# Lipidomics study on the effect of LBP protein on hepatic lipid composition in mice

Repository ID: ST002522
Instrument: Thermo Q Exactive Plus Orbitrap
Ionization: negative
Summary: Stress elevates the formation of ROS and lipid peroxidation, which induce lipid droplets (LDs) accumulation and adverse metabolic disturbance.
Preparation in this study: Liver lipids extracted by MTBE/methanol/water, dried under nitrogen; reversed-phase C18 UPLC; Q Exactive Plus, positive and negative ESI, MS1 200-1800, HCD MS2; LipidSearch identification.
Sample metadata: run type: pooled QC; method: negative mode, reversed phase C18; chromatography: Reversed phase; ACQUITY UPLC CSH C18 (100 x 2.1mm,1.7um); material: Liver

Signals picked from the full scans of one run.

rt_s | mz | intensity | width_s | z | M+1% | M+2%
787 | 223.026 | 4.0e5 | 7 | - | - | -
787 | 656.573 | 3.7e5 | 5 | - | - | -
787 | 239.058 | 2.7e5 | 7 | - | - | -
787 | 1313.290 | 2.1e5 | 5 | 1 | 83 | -
787 | 313.076 | 1.9e5 | 5 | - | - | -
787 | 926.651 | 9.9e4 | 5 | - | - | -
787 | 229.872 | 7.7e4 | 26 | - | - | -
788 | 657.576 | 3.4e5 | 7 | 1 | 47 | 16
788 | 362.938 | 1.6e5 | 26 | - | - | -
788 | 896.673 | 1.3e5 | 7 | 1 | 65 | -
788 | 308.914 | 9.1e4 | 23 | - | - | -
788 | 783.589 | 8.3e4 | 8 | - | - | -
789 | 316.946 | 9.5e5 | 26 | - | - | -
789 | 248.959 | 7.9e5 | 26 | - | - | -
789 | 630.557 | 7.1e5 | 6 | 1 | 42 | 31
789 | 394.888 | 6.3e5 | 29 | 1 | 10 | -
789 | 242.942 | 4.5e5 | 29 | - | - | -
789 | 310.929 | 3.6e5 | 26 | - | - | -
789 | 856.684 | 1.5e5 | 6 | - | - | -
789 | 238.930 | 1.5e5 | 23 | - | - | -
789 | 211.881 | 1.4e5 | 17 | - | - | -
791 | 1180.788 | 2.4e5 | 7 | 1 | 61 | -
791 | 808.619 | 2.2e5 | 7 | 1 | 47 | -
791 | 722.439 | 2.1e5 | 7 | - | - | -
791 | 962.682 | 1.8e5 | 7 | 1 | 53 | -
791 | 786.598 | 1.5e5 | 12 | - | - | -
791 | 630.504 | 1.3e5 | 6 | - | - | -
791 | 468.893 | 1.1e5 | 23 | - | - | -
791 | 504.862 | 1.1e5 | 15 | - | - | -
791 | 900.665 | 9.5e4 | 7 | - | - | -
791 | 440.886 | 8.9e4 | 18 | - | - | -
791 | 508.873 | 8.2e4 | 23 | - | - | -
791 | 719.493 | 7.9e4 | 6 | - | - | -
792 | 727.617 | 5.5e5 | 7 | 1 | 45 | -
792 | 890.690 | 5.3e5 | 7 | 1 | 53 | -
792 | 778.614 | 3.9e5 | 6 | 1 | 43 | -
792 | 910.656 | 2.2e5 | 7 | - | - | -
792 | 374.904 | 1.9e5 | 23 | - | - | -
792 | 924.577 | 1.8e5 | 6 | - | - | -
792 | 664.622 | 1.6e5 | 6 | - | - | -
792 | 384.860 | 1.5e5 | 23 | - | - | -
792 | 656.882 | 1.3e5 | 15 | - | - | -
792 | 380.712 | 1.2e5 | 21 | - | - | -
792 | 536.881 | 9.8e4 | 22 | - | - | -
792 | 640.533 | 8.5e4 | 6 | - | - | -
794 | 692.616 | 6.5e5 | 8 | 1 | 42 | -
794 | 746.588 | 6.0e5 | 7 | 1 | 47 | -
794 | 774.523 | 4.9e5 | 7 | 1 | 42 | -
794 | 318.735 | 4.0e5 | 25 | - | - | -
794 | 514.890 | 3.4e5 | 25 | - | - | -
794 | 254.915 | 1.6e5 | 25 | - | - | -
794 | 820.640 | 1.4e5 | 6 | - | - | -
794 | 803.637 | 1.1e5 | 10 | - | - | -
794 | 456.858 | 1.1e5 | 26 | - | - | -
794 | 712.520 | 1.1e5 | 6 | - | - | -
794 | 524.845 | 9.8e4 | 25 | - | - | -
794 | 592.833 | 7.6e4 | 17 | - | - | -
795 | 520.907 | 4.7e5 | 23 | 1 | 9 | -
795 | 830.668 | 4.6e5 | 7 | - | - | -
795 | 446.903 | 4.2e5 | 25 | - | - | -
795 | 756.587 | 4.0e5 | 10 | 1 | 49 | -
795 | 588.895 | 3.1e5 | 18 | 1 | 11 | -
795 | 462.875 | 2.6e5 | 25 | - | - | -
795 | 306.917 | 2.4e5 | 25 | - | - | -
795 | 582.878 | 2.1e5 | 23 | - | - | -
795 | 530.862 | 2.0e5 | 23 | - | - | -
795 | 632.594 | 1.7e5 | 6 | - | - | -
795 | 598.850 | 1.6e5 | 18 | - | - | -
795 | 276.797 | 1.5e5 | 15 | - | - | -
795 | 777.517 | 1.4e5 | 6 | - | - | -
795 | 368.887 | 1.4e5 | 17 | - | - | -
795 | 666.837 | 1.2e5 | 17 | - | - | -
795 | 824.575 | 1.0e5 | 8 | 1 | 49 | -
795 | 390.890 | 9.9e4 | 17 | - | - | -
795 | 439.885 | 9.4e4 | 28 | - | - | -
795 | 503.879 | 8.8e4 | 22 | - | - | -
795 | 572.850 | 8.7e4 | 21 | - | - | -
795 | 832.612 | 8.7e4 | 11 | - | - | -
795 | 724.868 | 8.4e4 | 18 | - | - | -
795 | 512.875 | 8.3e4 | 15 | - | - | -
795 | 722.628 | 8.0e4 | 6 | - | - | -
795 | 430.925 | 7.9e4 | 22 | - | - | -
796 | 384.933 | 7.0e5 | 25 | 1 | 9 | -
796 | 452.920 | 7.0e5 | 25 | 1 | 11 | -
796 | 378.916 | 5.2e5 | 26 | - | - | -
796 | 752.599 | 3.4e5 | 8 | 1 | 50 | -
796 | 442.891 | 2.1e5 | 15 | - | - | -
796 | 510.878 | 1.8e5 | 18 | - | - | -
796 | 638.606 | 1.5e5 | 7 | - | - | -
796 | 868.684 | 1.5e5 | 7 | 1 | 54 | -
796 | 435.891 | 1.5e5 | 26 | - | - | -
796 | 578.866 | 1.3e5 | 18 | - | - | -
796 | 436.875 | 1.2e5 | 17 | - | - | -
796 | 650.864 | 1.1e5 | 23 | - | - | -
796 | 730.572 | 8.8e4 | 6 | - | - | -
796 | 316.872 | 7.9e4 | 23 | - | - | -
798 | 316.737 | 9.3e5 | 25 | - | - | -
798 | 708.611 | 3.0e5 | 12 | 1 | 66 | -
798 | 790.516 | 1.4e5 | 8 | 1 | 46 | -
798 | 247.808 | 1.2e5 | 17 | - | - | -
798 | 322.902 | 1.1e5 | 23 | - | - | -
798 | 400.906 | 9.2e4 | 23 | - | - | -
799 | 806.603 | 2.9e5 | 6 | 1 | 62 | -
799 | 606.580 | 2.3e5 | 7 | - | - | -
799 | 665.563 | 2.2e5 | 6 | 1 | 50 | -
799 | 751.501 | 2.1e5 | 6 | - | - | -
799 | 686.507 | 1.3e5 | 6 | - | - | -
799 | 688.503 | 1.3e5 | 6 | - | - | -
799 | 698.584 | 1.2e5 | 11 | - | - | -
801 | 888.665 | 3.6e5 | 15 | 1 | 63 | -
801 | 704.618 | 2.5e5 | 7 | 1 | 57 | -
801 | 691.599 | 1.7e5 | 12 | - | - | -
801 | 694.590 | 1.1e5 | 7 | - | - | -
801 | 786.523 | 1.1e5 | 8 | - | - | -
801 | 956.652 | 1.0e5 | 12 | - | - | -
801 | 872.672 | 8.9e4 | 7 | - | - | -
802 | 682.595 | 8.1e5 | 7 | 1 | 47 | -
803 | 666.601 | 4.1e5 | 12 | - | - | -
803 | 978.643 | 3.7e5 | 7 | 1 | 62 | 22
803 | 864.664 | 3.7e5 | 6 | 1 | 55 | 36
803 | 862.649 | 3.5e5 | 7 | 1 | 49 | -
803 | 640.585 | 3.3e5 | 7 | - | - | -
803 | 764.500 | 3.2e5 | 8 | 1 | 42 | -
803 | 942.681 | 3.0e5 | 7 | 1 | 48 | -
803 | 672.567 | 3.0e5 | 8 | 1 | 34 | -
803 | 956.600 | 1.9e5 | 6 | 1 | 44 | -
803 | 914.682 | 1.6e5 | 8 | - | - | -
803 | 722.492 | 1.5e5 | 6 | - | - | -
803 | 796.662 | 1.4e5 | 6 | - | - | -
803 | 900.628 | 1.4e5 | 7 | - | - | -
803 | 656.572 | 1.2e5 | 11 | - | - | -
803 | 699.586 | 1.2e5 | 11 | - | - | -
803 | 1026.748 | 8.3e4 | 8 | 1 | 75 | -
803 | 1139.745 | 7.8e4 | 11 | - | - | -
805 | 847.687 | 9.3e5 | 8 | 1 | 59 | 13
805 | 746.588 | 4.3e5 | 8 | 1 | 45 | -
805 | 748.507 | 2.4e5 | 7 | 1 | 44 | -
805 | 915.676 | 2.4e5 | 8 | 1 | 67 | -
805 | 714.621 | 2.3e5 | 7 | 1 | 55 | -
805 | 732.587 | 1.5e5 | 7 | - | - | -
805 | 983.663 | 1.1e5 | 7 | - | - | -
806 | 885.702 | 5.8e5 | 8 | 1 | 54 | 18
806 | 758.603 | 3.5e5 | 11 | 1 | 53 | -
806 | 333.133 | 1.8e5 | 59 | - | - | -
806 | 953.690 | 1.4e5 | 5 | - | - | -
806 | 632.595 | 1.0e5 | 7 | - | - | -
806 | 826.592 | 8.0e4 | 7 | - | - | -
807 | 1086.723 | 5.4e5 | 5 | 1 | 49 | -
807 | 794.541 | 2.6e5 | 5 | - | - | -
807 | 1154.710 | 1.4e5 | 5 | - | - | -
807 | 750.584 | 1.2e5 | 10 | - | - | -
807 | 717.611 | 9.9e4 | 5 | - | - | -
809 | 938.682 | 5.2e5 | 7 | 1 | 65 | -
809 | 1132.638 | 2.3e5 | 5 | - | - | -
809 | 808.618 | 2.2e5 | 7 | 1 | 52 | -
809 | 685.540 | 1.8e5 | 7 | - | - | -
809 | 874.627 | 1.5e5 | 5 | - | - | -
809 | 236.104 | 1.4e5 | 14 | - | - | -
809 | 872.631 | 1.2e5 | 8 | 1 | 56 | -
809 | 1055.621 | 9.3e4 | 11 | - | - | -
809 | 215.065 | 7.9e4 | 84 | - | - | -
810 | 941.593 | 4.1e5 | 11 | 1 | 61 | 13
810 | 986.636 | 1.8e5 | 14 | - | - | -
810 | 226.799 | 1.7e5 | 22 | - | - | -
810 | 214.998 | 1.4e5 | 34 | - | - | -
810 | 891.713 | 1.2e5 | 5 | - | - | -
810 | 1059.639 | 8.2e4 | 8 | - | - | -
810 | 1042.657 | 7.8e4 | 10 | 1 | 64 | -
811 | 214.921 | 9.9e5 | 7 | 2 | 16 | -
811 | 1005.615 | 6.7e5 | 10 | 1 | 51 | 29
811 | 293.174 | 6.3e5 | 16 | 1 | 19 | -
811 | 917.645 | 6.1e5 | 11 | 1 | 55 | 43
811 | 989.643 | 5.6e5 | 10 | 1 | 64 | 21
811 | 215.172 | 5.2e5 | 7 | - | - | -
811 | 214.928 | 4.6e5 | 7 | - | - | -
811 | 1742.360 | 4.3e5 | 7 | 1 | 130 | 70
811 | 876.677 | 3.8e5 | 10 | 1 | 61 | 12
811 | 943.648 | 3.1e5 | 10 | 1 | 86 | -
811 | 215.179 | 2.6e5 | 7 | - | - | -
811 | 973.665 | 2.1e5 | 10 | 1 | 80 | 68
811 | 215.020 | 1.8e5 | 78 | - | - | -
811 | 860.139 | 1.6e5 | 5 | 1 | 50 | -
811 | 805.618 | 1.1e5 | 15 | 1 | 66 | -
811 | 221.153 | 9.6e4 | 18 | - | - | -
811 | 1664.343 | 7.7e4 | 5 | 1 | 145 | -
813 | 1073.602 | 2.8e5 | 11 | 1 | 66 | 26
813 | 711.555 | 2.3e5 | 8 | 1 | 52 | -
813 | 1004.610 | 2.1e5 | 10 | - | - | -
813 | 765.618 | 1.3e5 | 5 | 1 | 56 | -
813 | 737.572 | 1.2e5 | 5 | - | - | -
813 | 231.918 | 1.1e5 | 8 | - | - | -
813 | 859.208 | 1.1e5 | 5 | - | - | -
813 | 1046.621 | 1.1e5 | 11 | 1 | 88 | -
813 | 344.133 | 9.7e4 | 29 | - | - | -
813 | 691.534 | 7.9e4 | 22 | - | - | -
814 | 802.556 | 9.4e5 | 6 | 1 | 51 | -
814 | 762.504 | 7.4e5 | 6 | 1 | 46 | 29
814 | 831.656 | 6.4e5 | 6 | 1 | 55 | -
814 | 804.571 | 6.0e5 | 7 | - | - | -
814 | 885.546 | 6.0e5 | 6 | 1 | 55 | -
